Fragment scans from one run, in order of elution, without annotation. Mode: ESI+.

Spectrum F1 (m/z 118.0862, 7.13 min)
strong (>30%): 58.0656 76.0754 100.0755 118.0859
medium (5-30%): 53.0389 59.0732 72.0445
weak (<5%): 53.0027 59.0494

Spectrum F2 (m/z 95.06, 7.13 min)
strong (>30%): 53.9978 54.0344
medium (5-30%): 95.0602
weak (<5%): 67.0289 68.0497

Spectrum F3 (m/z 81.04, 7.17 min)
strong (>30%): 53.9979 54.0344
weak (<5%): 67.0295

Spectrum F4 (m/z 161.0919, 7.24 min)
strong (>30%): 84.0445 144.0651
medium (5-30%): 56.0499 116.0711
weak (<5%): 72.0805 99.0999

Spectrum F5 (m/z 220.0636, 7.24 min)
strong (>30%): 56.0499 84.0445 88.0393 130.0502
medium (5-30%): 74.0233 81.0573 112.0398 178.0544 187.8829 203.1108
weak (<5%): 55.0544 62.9294 73.0106 80.0492 97.0105 114.0369 162.0220 196.8826

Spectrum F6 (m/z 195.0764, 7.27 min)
strong (>30%): 92.0490 120.0442
medium (5-30%): 65.0389 86.0598 153.0652 154.0690
weak (<5%): 110.0600 127.0590

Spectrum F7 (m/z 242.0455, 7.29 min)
strong (>30%): 139.0237 152.0322 201.0078
medium (5-30%): 196.0964
weak (<5%): 184.0045 224.0931 242.0475

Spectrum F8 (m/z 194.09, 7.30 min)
strong (>30%): 153.0652
medium (5-30%): 110.0599 126.0543 130.0856 136.0395
weak (<5%): 67.0416 78.0339 80.0493 96.0445 108.0440 122.0231

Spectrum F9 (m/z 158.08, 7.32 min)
strong (>30%): 112.0219 113.0295
medium (5-30%): 70.9948 85.0108 98.0602 140.0166
weak (<5%): 70.0651 72.0028 80.0493 86.0181 97.0286 140.0698

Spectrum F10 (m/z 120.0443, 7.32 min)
strong (>30%): 65.0388 92.0498 120.0441
weak (<5%): 110.0598

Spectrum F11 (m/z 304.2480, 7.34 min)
strong (>30%): 69.0701 111.1165
medium (5-30%): 55.0544 85.0280 130.0657 199.1687
weak (<5%): 53.0023 88.0754

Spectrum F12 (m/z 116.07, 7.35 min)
strong (>30%): 55.0181 70.0651 71.0494 98.0602 116.0700
medium (5-30%): 55.0544 57.0338 99.0438
weak (<5%): 51.9951 53.0390 53.9368 56.0498

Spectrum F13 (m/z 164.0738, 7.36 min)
strong (>30%): 100.0756 119.0524 147.0482
medium (5-30%): 55.0544 57.0702
weak (<5%): 58.0652 65.0054 76.0213 83.0493 164.0737

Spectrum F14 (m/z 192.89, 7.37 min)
strong (>30%): 59.0495
medium (5-30%): 105.0009 105.0704 133.0656
weak (<5%): 53.0024 55.0544 57.0337 72.9834 73.0106 79.0546 81.0448 83.0852 85.0279 103.0388 175.0771

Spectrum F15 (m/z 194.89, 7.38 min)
strong (>30%): 92.0498 120.0441
medium (5-30%): 65.0388

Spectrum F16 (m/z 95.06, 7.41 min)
strong (>30%): 53.9979 54.0344 95.0602
medium (5-30%): 68.0497

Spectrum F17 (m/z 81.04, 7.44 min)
strong (>30%): 53.9979 54.0340
weak (<5%): 74.0270 75.0296

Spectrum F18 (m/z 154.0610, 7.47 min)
strong (>30%): 68.0131 95.0242 136.0500 154.0615
medium (5-30%): 69.0444 95.0602 110.0599 112.0501 126.0555
weak (<5%): 53.0390 67.0415 80.0492 96.0444 98.0603 108.0444 111.0632 126.0918 127.0589

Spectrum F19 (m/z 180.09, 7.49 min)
strong (>30%): 105.0336
medium (5-30%): 53.0389 56.9650 180.0885
weak (<5%): 51.0232 95.0489 110.0348 124.0500

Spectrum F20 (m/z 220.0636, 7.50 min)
strong (>30%): 56.0499 84.0446 88.0394 130.0503
medium (5-30%): 81.0574 112.0387 178.0543
weak (<5%): 74.0233 97.0105 162.0220

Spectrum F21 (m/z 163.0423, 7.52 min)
strong (>30%): 55.0180 73.0106 73.0284
medium (5-30%): 53.0023 57.0701 67.0539 79.0545 81.0697 85.0651 91.0214 102.9852 127.0751 145.0312
weak (<5%): 51.9077 55.0543 73.0644

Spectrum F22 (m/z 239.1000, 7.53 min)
strong (>30%): 194.0419 239.0992
medium (5-30%): 64.9274 191.8784 193.1325
weak (<5%): 124.0842 124.9845 151.0837 179.0795 192.8833 197.0898 214.8950 215.8965 221.0913

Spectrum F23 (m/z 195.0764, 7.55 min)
strong (>30%): 92.0498 120.0441
medium (5-30%): 65.0388

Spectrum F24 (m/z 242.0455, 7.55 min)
strong (>30%): 152.0321 201.0076
medium (5-30%): 139.0236

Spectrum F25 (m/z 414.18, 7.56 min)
strong (>30%): 187.8830 189.8799 278.8132 367.7459
medium (5-30%): 62.9295 64.9276 210.9000 212.8981 276.8139 349.7341 390.7598
weak (<5%): 120.0441 133.0641 171.8719 301.8322

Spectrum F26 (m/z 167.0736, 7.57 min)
strong (>30%): 85.0651
medium (5-30%): 57.0702 67.0546 149.0627 167.0736
weak (<5%): 57.0337 103.0755

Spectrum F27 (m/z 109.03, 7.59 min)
strong (>30%): 62.9901 65.0055 109.0321
weak (<5%): 81.0012 91.0215

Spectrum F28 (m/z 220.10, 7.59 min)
strong (>30%): 56.0499 84.0445 88.0393 130.0501
medium (5-30%): 81.0572 112.0398
weak (<5%): 73.0106 74.0058 74.0239 80.0499 97.0105 178.0543 187.8832 196.8826

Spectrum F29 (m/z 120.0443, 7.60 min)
strong (>30%): 65.0388 92.0498 120.0441
weak (<5%): 110.0598

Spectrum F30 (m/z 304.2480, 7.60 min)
strong (>30%): 69.0701 111.1165
medium (5-30%): 55.0544 85.0287 130.0656 199.1685
weak (<5%): 53.0023 83.0852 84.0445 91.0544 147.0769

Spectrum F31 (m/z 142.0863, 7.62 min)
strong (>30%): 68.0498 96.0811 142.0867
medium (5-30%): 56.0500
weak (<5%): 82.0653

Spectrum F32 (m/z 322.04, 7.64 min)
strong (>30%): 322.0412
medium (5-30%): 152.0322 184.0045 192.9952 234.0235 280.0270
weak (<5%): 113.0158 146.0621 242.0439 256.0768 298.9437 316.3090

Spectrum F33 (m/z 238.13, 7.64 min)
strong (>30%): 64.9276 191.8785 214.8950
medium (5-30%): 117.0548 173.8678
weak (<5%): 57.0338 140.0464 197.0663

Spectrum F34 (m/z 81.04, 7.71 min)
strong (>30%): 53.9978 54.0343
weak (<5%): 73.9226

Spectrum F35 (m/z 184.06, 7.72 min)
strong (>30%): 79.0180 125.0230 184.0613
medium (5-30%): 69.0336 96.0444 97.0287 166.0509
weak (<5%): 51.0232 63.9487 68.0497 81.8711 166.0854

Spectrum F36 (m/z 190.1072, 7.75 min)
strong (>30%): 55.0544 60.0444 67.0545 84.0811 85.0645 102.0911 116.0712 130.0855 144.1014 144.1391 149.0248 172.0967 190.1051
medium (5-30%): 74.0239 98.0602 126.1281 131.0164 148.0956

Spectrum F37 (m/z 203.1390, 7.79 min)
strong (>30%): 98.0601 117.0546 140.0711 158.0812
medium (5-30%): 57.0339 70.0650 84.0445 130.0503
weak (<5%): 56.0498 61.0285 69.0335 86.0605 111.0443 144.0653 161.0929 185.0935

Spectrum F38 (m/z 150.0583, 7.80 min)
strong (>30%): 86.0598
medium (5-30%): 69.0337 133.0321
weak (<5%): 105.0366

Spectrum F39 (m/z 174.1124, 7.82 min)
strong (>30%): 79.0545 86.0597 93.0699 95.0855 96.0810 114.0554 138.0908 156.1018
medium (5-30%): 60.0448 64.9275 67.0545 69.0337 91.0544 109.9483 121.0648 128.0699 132.0653 156.0668

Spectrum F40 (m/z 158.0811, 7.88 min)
strong (>30%): 98.0602 140.0712
medium (5-30%): 69.0337 70.0651
weak (<5%): 68.0497 86.0597 112.0759 158.0812

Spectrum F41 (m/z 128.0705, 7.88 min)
strong (>30%): 82.0653 86.0598 128.0714
medium (5-30%): 57.0453 72.0447 100.0395 100.0755
weak (<5%): 55.0543 69.0335 83.0730 108.9167

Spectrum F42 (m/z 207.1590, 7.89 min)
strong (>30%): 57.0702 89.0597
medium (5-30%): 55.0543 83.0601 83.0852 101.0965 124.0868 133.0860 148.0871 151.0960 165.1132
weak (<5%): 73.0650 91.0544 107.0605 107.0699 124.0790 141.9567 164.9744

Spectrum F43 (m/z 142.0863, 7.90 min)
strong (>30%): 68.0493 96.0811 142.0867
medium (5-30%): 100.0756
weak (<5%): 56.0498 114.0555

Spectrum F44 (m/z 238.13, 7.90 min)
strong (>30%): 64.9276 191.8786 214.8951
medium (5-30%): 117.0548 173.8680
weak (<5%): 57.0338 203.0915

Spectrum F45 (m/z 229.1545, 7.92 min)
strong (>30%): 70.0652 229.1536
medium (5-30%): 58.0652 60.0810 96.0812 142.0866
weak (<5%): 59.0731 68.0497 72.0811 82.0647 114.0555 114.0913 116.0700 124.0751 188.0716

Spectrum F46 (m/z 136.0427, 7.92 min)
strong (>30%): 55.0181 72.0447
medium (5-30%): 78.0006 95.0604
weak (<5%): 59.0490 59.9906 91.0545 119.0167

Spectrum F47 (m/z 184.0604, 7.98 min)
strong (>30%): 79.0179 97.0286 125.0229 184.0611
medium (5-30%): 51.0232 69.0335 96.0445
weak (<5%): 68.0497 109.8564 125.1198

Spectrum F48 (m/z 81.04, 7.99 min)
strong (>30%): 54.0343
medium (5-30%): 53.9978

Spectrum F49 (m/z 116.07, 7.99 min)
strong (>30%): 55.0181 58.0653 70.0651 98.0603 116.0712
medium (5-30%): 55.0543 72.0445 72.0811
weak (<5%): 53.0390 59.9906 69.0335 73.0840 74.0959

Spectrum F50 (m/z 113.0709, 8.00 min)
strong (>30%): 95.0602
medium (5-30%): 68.0498 96.0637 113.0705
weak (<5%): 70.0650 82.0526

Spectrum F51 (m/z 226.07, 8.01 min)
strong (>30%): 151.0394
medium (5-30%): 65.0386 108.0208
weak (<5%): 53.0390 55.0179 67.0545 126.0273 126.0555 141.0545 150.1021 185.0648

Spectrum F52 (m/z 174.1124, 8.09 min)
strong (>30%): 79.0545 86.0597 93.0700 95.0856 96.0809 138.0909 156.1016
medium (5-30%): 60.0448 64.9274 67.0545 68.0497 91.0543 109.9492 114.0554 121.0647 128.0698 139.0750 156.0647

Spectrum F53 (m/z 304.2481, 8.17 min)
strong (>30%): 69.0701 111.1165
medium (5-30%): 53.0025 55.0544 199.1686
weak (<5%): 83.0852 130.0660

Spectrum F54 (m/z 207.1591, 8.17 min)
strong (>30%): 57.0702 89.0597
medium (5-30%): 55.0543 101.0965 107.0700 124.0868 133.0860 151.0978 162.0553 165.1132
weak (<5%): 69.0700 83.0601 83.0852 88.0637 97.0649 103.0547 107.0605 142.1221

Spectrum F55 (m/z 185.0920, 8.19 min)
strong (>30%): 98.0602 144.0652
medium (5-30%): 70.0651
weak (<5%): 126.0919

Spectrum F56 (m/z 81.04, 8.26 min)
strong (>30%): 53.9978 54.0343

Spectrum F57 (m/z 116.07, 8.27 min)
strong (>30%): 58.0652 70.0651 98.0602 116.0711
medium (5-30%): 55.0180 55.0543 68.0497 98.0961
weak (<5%): 56.0498 57.0337 59.9901 69.0335 72.0805 73.0840 80.0492 88.0213 91.0791 99.1037

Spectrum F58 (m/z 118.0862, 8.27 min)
strong (>30%): 82.0654 100.0755 118.0860
medium (5-30%): 56.0498 57.0574 58.0651 70.0650 72.0806 80.0492 86.0597 104.0702
weak (<5%): 55.0547 57.0337 67.0420 72.0445 74.0602

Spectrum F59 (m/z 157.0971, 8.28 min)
strong (>30%): 81.0448 83.0600 95.0601 139.0858 157.0979
medium (5-30%): 54.0342 68.0497 70.0650 82.0526 115.0869 116.0713 121.0760
weak (<5%): 94.0650 99.0550

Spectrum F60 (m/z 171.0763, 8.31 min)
strong (>30%): 96.0684 97.0758 125.0706 125.1077 171.0754
medium (5-30%): 81.0448 95.0602
weak (<5%): 56.0498 57.0575 68.0497 70.0650 84.0810 108.0802

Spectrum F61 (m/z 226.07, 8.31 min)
strong (>30%): 151.0394
medium (5-30%): 65.0388 108.0207
weak (<5%): 53.0389 67.0545 141.0545

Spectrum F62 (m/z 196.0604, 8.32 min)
strong (>30%): 121.0279
medium (5-30%): 65.0387 98.9840 100.0753 111.0443 169.1331
weak (<5%): 69.0335 133.0306 151.0432

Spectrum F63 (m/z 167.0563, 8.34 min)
strong (>30%): 110.0347 167.0560
medium (5-30%): 55.0293 82.0399 128.0458 140.0334

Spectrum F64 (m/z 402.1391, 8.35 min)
strong (>30%): 103.0547 123.0444 131.0492 149.0593 209.0816
medium (5-30%): 147.0443 191.0693
weak (<5%): 53.0390 57.0337 117.0691 209.1018

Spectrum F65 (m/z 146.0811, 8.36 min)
strong (>30%): 86.0597
medium (5-30%): 84.0810 87.0442 146.0819
weak (<5%): 62.9289 69.0336 121.9655 122.9694

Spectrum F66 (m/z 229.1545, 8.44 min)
strong (>30%): 70.0651 229.1534
medium (5-30%): 58.0652 60.0812 96.0810 142.0867
weak (<5%): 68.0497 114.0543 114.0912 124.0750

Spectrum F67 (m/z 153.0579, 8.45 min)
strong (>30%): 71.0492 135.0469
medium (5-30%): 53.0027 65.0060 112.0509 153.0579
weak (<5%): 69.0335 87.0442 89.0596 117.0367

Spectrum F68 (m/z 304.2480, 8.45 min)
strong (>30%): 69.0701 111.1165
medium (5-30%): 53.0024 55.0545 199.1685
weak (<5%): 83.0851

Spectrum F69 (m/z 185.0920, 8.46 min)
strong (>30%): 98.0602 144.0652
medium (5-30%): 70.0650
weak (<5%): 58.0291

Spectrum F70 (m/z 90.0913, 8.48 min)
strong (>30%): 72.0805 90.0913
medium (5-30%): 70.0650

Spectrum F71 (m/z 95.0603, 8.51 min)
strong (>30%): 53.9978 54.0344 95.0602
medium (5-30%): 68.0498

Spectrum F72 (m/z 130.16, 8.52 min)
strong (>30%): 130.1583
medium (5-30%): 53.0390 56.0498 57.0701 74.0965 82.0646 84.0445 84.0811 86.0597 88.0394 88.0754

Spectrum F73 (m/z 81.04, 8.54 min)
strong (>30%): 54.0340
medium (5-30%): 53.9979

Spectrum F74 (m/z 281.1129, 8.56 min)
strong (>30%): 84.0445 107.0489 130.0502
medium (5-30%): 53.0391 56.0498 79.0539 83.0601 129.0656 147.0765 152.0710
weak (<5%): 101.0714

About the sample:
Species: Homo sapiens
Mass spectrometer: Q Exactive
This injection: method: pHILIC, Q Exactive, positive mode MS/MS; smoking: ExSmoker; material: urine; extract: chloroform/methanol/water (1:3:1); clinical group: resistant hypertension patients
Study: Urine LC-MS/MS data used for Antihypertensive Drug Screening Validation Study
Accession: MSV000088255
